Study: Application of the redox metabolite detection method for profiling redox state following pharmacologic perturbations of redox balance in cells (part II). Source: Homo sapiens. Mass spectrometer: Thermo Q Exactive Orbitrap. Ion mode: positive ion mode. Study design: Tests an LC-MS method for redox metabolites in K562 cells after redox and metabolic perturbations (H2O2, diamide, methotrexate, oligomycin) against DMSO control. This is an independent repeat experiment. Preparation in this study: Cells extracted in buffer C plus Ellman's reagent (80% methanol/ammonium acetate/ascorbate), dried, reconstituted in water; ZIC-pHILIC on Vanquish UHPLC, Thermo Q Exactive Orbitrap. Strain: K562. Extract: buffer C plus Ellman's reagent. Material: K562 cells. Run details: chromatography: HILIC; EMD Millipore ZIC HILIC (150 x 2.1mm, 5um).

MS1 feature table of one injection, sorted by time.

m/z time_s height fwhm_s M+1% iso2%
120.102 916 5.9e4 186 - -
212.084 916 4.9e4 20 - -
223.954 916 4.9e4 74 - -
127.039 916 4.9e4 26 - -
157.122 916 4.7e4 70 - -
166.107 920 6.0e4 261 - -
138.102 922 7.6e4 129 - -
212.086 922 5.3e4 24 - -
146.171 922 5.3e4 15 - -
146.159 925 5.1e4 24 - -
710.363 927 7.5e4 24 - -
176.923 927 4.9e4 215 - -
212.104 929 4.7e4 22 - -
828.087 931 7.4e4 22 - -
621.192 933 8.1e4 13 - -
430.000 936 3.4e5 22 15 -
456.937 936 8.5e4 20 - -
434.955 936 5.0e4 26 - -
171.099 938 5.2e4 90 - -
284.196 942 2.9e5 256 15 -
340.267 942 1.7e5 263 - -
287.221 942 5.5e4 234 - -
212.085 942 4.9e4 42 - -
400.243 944 6.7e4 179 - -
212.105 944 5.0e4 22 - -
367.004 947 5.8e4 24 - -
164.067 947 5.4e4 228 - -
238.897 951 5.4e4 237 - -
714.642 953 8.9e4 11 - -
621.567 955 8.1e4 61 - -
709.645 955 6.7e4 13 - -
212.105 955 5.2e4 11 - -
278.202 957 6.3e4 204 - -
239.932 957 6.0e4 147 - -
146.159 960 4.8e4 26 - -
150.112 962 7.7e4 267 - -
710.506 962 7.5e4 11 - -
146.171 962 5.0e4 15 - -
710.363 964 6.4e4 15 - -
621.191 968 7.5e4 9 - -
